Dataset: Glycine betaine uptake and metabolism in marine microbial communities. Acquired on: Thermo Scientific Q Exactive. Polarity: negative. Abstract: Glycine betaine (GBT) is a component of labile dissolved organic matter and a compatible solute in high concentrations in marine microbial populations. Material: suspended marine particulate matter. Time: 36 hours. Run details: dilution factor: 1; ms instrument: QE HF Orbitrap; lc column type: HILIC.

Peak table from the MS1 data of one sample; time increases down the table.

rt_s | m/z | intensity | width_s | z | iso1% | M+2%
633 | 61.017 | 2.5e5 | 27 | - | - | -
634 | 246.047 | 1.4e5 | 13 | - | - | -
635 | 180.957 | 3.8e5 | 50 | - | - | -
635 | 61.027 | 3.0e5 | 37 | - | - | -
635 | 275.075 | 2.2e5 | 11 | - | - | -
635 | 289.070 | 1.5e5 | 16 | - | - | -
636 | 92.024 | 4.3e5 | 11 | - | - | -
636 | 95.024 | 2.2e5 | 19 | - | - | -
636 | 107.024 | 2.0e5 | 17 | - | - | -
636 | 99.019 | 1.7e5 | 8 | - | - | -
636 | 146.024 | 1.5e5 | 31 | - | - | -
637 | 91.029 | 5.6e5 | 7 | - | - | -
637 | 171.067 | 4.5e5 | 5 | - | - | -
637 | 105.045 | 3.6e5 | 6 | - | - | -
637 | 157.051 | 3.1e5 | 9 | - | - | -
637 | 144.056 | 1.6e5 | 6 | - | - | -
637 | 61.009 | 1.3e5 | 6 | - | - | -
637 | 272.925 | 1.1e5 | 23 | - | - | -
638 | 61.036 | 2.5e5 | 19 | - | - | -
638 | 189.077 | 1.9e5 | 6 | - | - | -
638 | 172.062 | 1.3e5 | 12 | - | - | -
642 | 60.870 | 5.6e5 | 6 | - | - | -
642 | 237.124 | 1.4e5 | 42 | - | - | -
642 | 234.135 | 1.3e5 | 9 | - | - | -
642 | 129.055 | 8.9e4 | 23 | - | - | -
643 | 198.956 | 1.4e5 | 11 | - | - | -
643 | 210.931 | 1.1e5 | 6 | - | - | -
644 | 134.960 | 1.7e5 | 15 | - | - | -
645 | 215.033 | 2.0e5 | 16 | - | - | -
645 | 88.003 | 1.4e5 | 44 | - | - | -
645 | 129.091 | 1.1e5 | 9 | - | - | -
646 | 154.947 | 4.7e5 | 13 | - | - | -
646 | 95.979 | 3.7e5 | 20 | - | - | -
646 | 96.976 | 3.0e5 | 19 | - | - | -
646 | 208.934 | 2.0e5 | 11 | - | - | -
646 | 78.918 | 1.9e5 | 33 | - | - | -
646 | 348.870 | 1.8e5 | 18 | - | - | -
646 | 114.019 | 1.4e5 | 38 | - | - | -
646 | 327.120 | 1.1e5 | 7 | - | - | -
646 | 284.268 | 1.0e5 | 25 | - | - | -
646 | 214.934 | 7.8e4 | 12 | - | - | -
647 | 116.927 | 6.4e5 | 115 | - | - | -
647 | 228.013 | 2.0e5 | 33 | - | - | -
647 | 116.933 | 1.2e5 | 15 | - | - | -
647 | 117.928 | 1.1e5 | 4 | - | - | -
647 | 201.077 | 1.1e5 | 12 | - | - | -
647 | 195.051 | 9.9e4 | 14 | - | - | -
647 | 161.045 | 9.5e4 | 5 | - | - | -
647 | 293.176 | 8.4e4 | 6 | - | - | -
648 | 214.080 | 2.3e5 | 15 | - | - | -
648 | 173.957 | 1.1e5 | 12 | - | - | -
649 | 114.935 | 1.9e5 | 5 | - | - | -
649 | 115.039 | 1.6e5 | 26 | - | - | -
650 | 141.001 | 1.0e5 | 16 | - | - | -
651 | 60.870 | 6.9e5 | 8 | - | - | -
651 | 194.905 | 2.8e5 | 20 | - | - | -
651 | 163.987 | 1.1e5 | 8 | - | - | -
652 | 174.077 | 4.3e5 | 12 | - | - | -
652 | 79.956 | 2.7e5 | 15 | - | - | -
652 | 273.121 | 1.6e5 | 16 | - | - | -
652 | 102.055 | 1.4e5 | 16 | - | - | -
652 | 163.999 | 7.7e4 | 6 | - | - | -
653 | 165.040 | 1.1e5 | 7 | - | - | -
654 | 61.036 | 2.3e5 | 13 | - | - | -
656 | 60.957 | 3.3e5 | 30 | - | - | -
656 | 339.905 | 1.8e5 | 94 | - | - | -
657 | 61.017 | 3.8e5 | 16 | - | - | -
657 | 228.008 | 1.8e5 | 16 | - | - | -
659 | 60.980 | 3.0e5 | 9 | - | - | -
659 | 80.916 | 1.4e5 | 26 | - | - | -
660 | 61.010 | 1.5e5 | 16 | - | - | -
661 | 71.013 | 1.5e5 | 5 | - | - | -
661 | 404.559 | 1.3e5 | 8 | - | - | -
662 | 82.040 | 4.2e5 | 5 | - | - | -
662 | 95.024 | 2.3e5 | 30 | - | - | -
662 | 124.051 | 2.2e5 | 10 | - | - | -
662 | 74.024 | 2.0e5 | 12 | - | - | -
662 | 121.040 | 1.8e5 | 8 | - | - | -
662 | 108.019 | 1.7e5 | 10 | - | - | -
662 | 149.046 | 1.6e5 | 9 | - | - | -
662 | 125.035 | 1.5e5 | 8 | - | - | -
662 | 96.008 | 1.1e5 | 10 | - | - | -
662 | 116.933 | 9.4e4 | 5 | - | - | -
663 | 91.029 | 5.9e5 | 12 | - | - | -
663 | 148.051 | 5.1e5 | 8 | - | - | -
663 | 157.051 | 4.1e5 | 6 | - | - | -
663 | 122.035 | 3.5e5 | 10 | - | - | -
663 | 136.051 | 3.3e5 | 5 | - | - | -
663 | 345.131 | 2.9e5 | 10 | - | - | -
663 | 107.024 | 2.7e5 | 15 | - | - | -
663 | 189.077 | 2.7e5 | 10 | - | - | -
663 | 138.066 | 2.0e5 | 43 | - | - | -
663 | 177.078 | 1.7e5 | 9 | - | - | -
663 | 161.045 | 1.1e5 | 7 | - | - | -
663 | 160.051 | 1.0e5 | 6 | - | - | -
663 | 129.091 | 9.7e4 | 16 | - | - | -
664 | 61.027 | 2.9e5 | 12 | - | - | -
664 | 162.067 | 2.5e5 | 9 | - | - | -
664 | 137.035 | 1.3e5 | 10 | - | - | -
664 | 190.073 | 1.2e5 | 6 | - | - | -
664 | 128.034 | 1.2e5 | 7 | - | - | -
667 | 166.022 | 4.7e5 | 16 | - | - | -
667 | 198.956 | 1.5e5 | 38 | - | - | -
667 | 112.985 | 1.3e5 | 22 | - | - | -
668 | 60.967 | 4.0e5 | 11 | - | - | -
668 | 214.081 | 2.1e5 | 18 | - | - | -
668 | 171.138 | 1.8e5 | 7 | - | - | -
668 | 254.698 | 1.1e5 | 10 | - | - | -
669 | 61.017 | 2.7e5 | 6 | - | - | -
669 | 238.949 | 2.1e5 | 67 | - | - | -
669 | 63.999 | 1.5e5 | 24 | - | - | -
670 | 61.027 | 3.3e5 | 15 | - | - | -
670 | 272.925 | 1.3e5 | 17 | - | - | -
672 | 131.035 | 6.2e5 | 14 | - | - | -
672 | 92.024 | 4.8e5 | 4 | - | - | -
672 | 159.066 | 4.0e5 | 8 | - | - | -
672 | 133.051 | 3.4e5 | 10 | - | - | -
672 | 187.062 | 2.5e5 | 15 | - | - | -
672 | 172.062 | 2.1e5 | 14 | - | - | -
672 | 199.170 | 1.0e5 | 8 | - | - | -
674 | 116.024 | 1.4e5 | 9 | - | - | -
674 | 88.039 | 2.2e5 | 12 | - | - | -
674 | 87.019 | 1.1e5 | 6 | - | - | -
674 | 346.872 | 1.0e5 | 14 | - | - | -
675 | 91.058 | 4.3e5 | 13 | - | - | -
675 | 228.008 | 1.9e5 | 27 | - | - | -
676 | 132.983 | 3.8e5 | 31 | - | - | -
676 | 140.965 | 3.8e5 | 71 | - | - | -
676 | 138.019 | 9.2e4 | 11 | - | - | -
677 | 214.933 | 1.7e5 | 56 | - | - | -
677 | 293.176 | 9.4e4 | 10 | - | - | -
678 | 312.130 | 3.6e5 | 11 | - | - | -
678 | 195.051 | 1.5e5 | 15 | - | - | -
678 | 129.055 | 7.9e4 | 9 | - | - | -
679 | 191.056 | 2.3e5 | 22 | - | - | -
680 | 147.029 | 1.5e5 | 9 | - | - | -
680 | 203.929 | 9.0e4 | 8 | - | - | -
681 | 80.011 | 1.8e5 | 29 | - | - | -
681 | 222.915 | 1.7e5 | 40 | - | - | -
682 | 114.935 | 2.3e5 | 36 | - | - | -
682 | 101.060 | 2.1e5 | 66 | - | - | -
683 | 72.992 | 1.5e5 | 11 | - | - | -
684 | 155.058 | 5.6e5 | 20 | - | - | -
684 | 111.055 | 3.2e5 | 20 | - | - | -
684 | 243.099 | 3.1e5 | 14 | - | - | -
684 | 214.081 | 1.9e5 | 6 | - | - | -
684 | 321.050 | 1.3e5 | 10 | - | - | -
685 | 63.999 | 1.6e5 | 6 | - | - | -
685 | 134.981 | 1.4e5 | 61 | - | - | -
685 | 117.928 | 8.7e4 | 16 | - | - | -
685 | 115.039 | 2.0e5 | 15 | - | - | -
685 | 125.035 | 1.6e5 | 15 | - | - | -
685 | 101.023 | 1.6e5 | 43 | - | - | -
687 | 136.051 | 6.1e5 | 8 | - | - | -
687 | 107.043 | 6.0e5 | 7 | - | - | -
687 | 65.013 | 5.8e5 | 11 | - | - | -
687 | 66.009 | 3.8e5 | 9 | - | - | -
687 | 110.035 | 3.3e5 | 6 | - | - | -
687 | 124.051 | 2.9e5 | 11 | - | - | -
687 | 173.082 | 2.8e5 | 7 | - | - | -
687 | 108.019 | 2.6e5 | 11 | - | - | -
687 | 190.073 | 2.2e5 | 9 | - | - | -
687 | 138.066 | 2.0e5 | 15 | - | - | -
687 | 111.019 | 1.5e5 | 11 | - | - | -
687 | 96.008 | 1.3e5 | 15 | - | - | -
687 | 129.091 | 1.1e5 | 12 | - | - | -
687 | 95.024 | 2.9e5 | 7 | - | - | -
687 | 80.916 | 1.4e5 | 39 | - | - | -
688 | 190.974 | 1.6e5 | 68 | - | - | -
688 | 133.984 | 1.2e5 | 29 | - | - | -
689 | 159.067 | 6.5e5 | 7 | - | - | -
689 | 122.035 | 6.5e5 | 7 | - | - | -
689 | 186.078 | 6.2e5 | 7 | - | - | -
689 | 150.066 | 5.6e5 | 11 | - | - | -
689 | 93.008 | 5.2e5 | 11 | - | - | -
689 | 147.067 | 4.8e5 | 9 | - | - | -
689 | 144.056 | 4.6e5 | 7 | - | - | -
689 | 175.062 | 4.6e5 | 11 | - | - | -
689 | 162.067 | 4.5e5 | 6 | - | - | -
689 | 132.983 | 4.3e5 | 39 | - | - | -
689 | 189.077 | 4.2e5 | 7 | - | - | -
689 | 116.024 | 4.0e5 | 7 | - | - | -
689 | 172.062 | 3.8e5 | 7 | - | - | -
689 | 160.051 | 3.7e5 | 6 | - | - | -
689 | 121.040 | 3.5e5 | 7 | - | - | -
689 | 146.071 | 3.4e5 | 10 | - | - | -
689 | 198.078 | 3.4e5 | 13 | - | - | -
689 | 173.046 | 3.2e5 | 7 | - | - | -
689 | 149.046 | 2.9e5 | 12 | - | - | -
689 | 146.035 | 2.9e5 | 7 | - | - | -
689 | 119.024 | 2.8e5 | 8 | - | - | -
689 | 177.077 | 2.7e5 | 10 | - | - | -
689 | 187.062 | 2.7e5 | 10 | - | - | -
689 | 201.078 | 2.6e5 | 6 | - | - | -
689 | 228.089 | 2.5e5 | 7 | - | - | -
689 | 216.089 | 2.5e5 | 8 | - | - | -
689 | 184.062 | 2.3e5 | 8 | - | - | -
689 | 202.073 | 2.3e5 | 11 | - | - | -
689 | 96.056 | 2.2e5 | 9 | - | - | -
689 | 133.040 | 2.2e5 | 11 | - | - | -
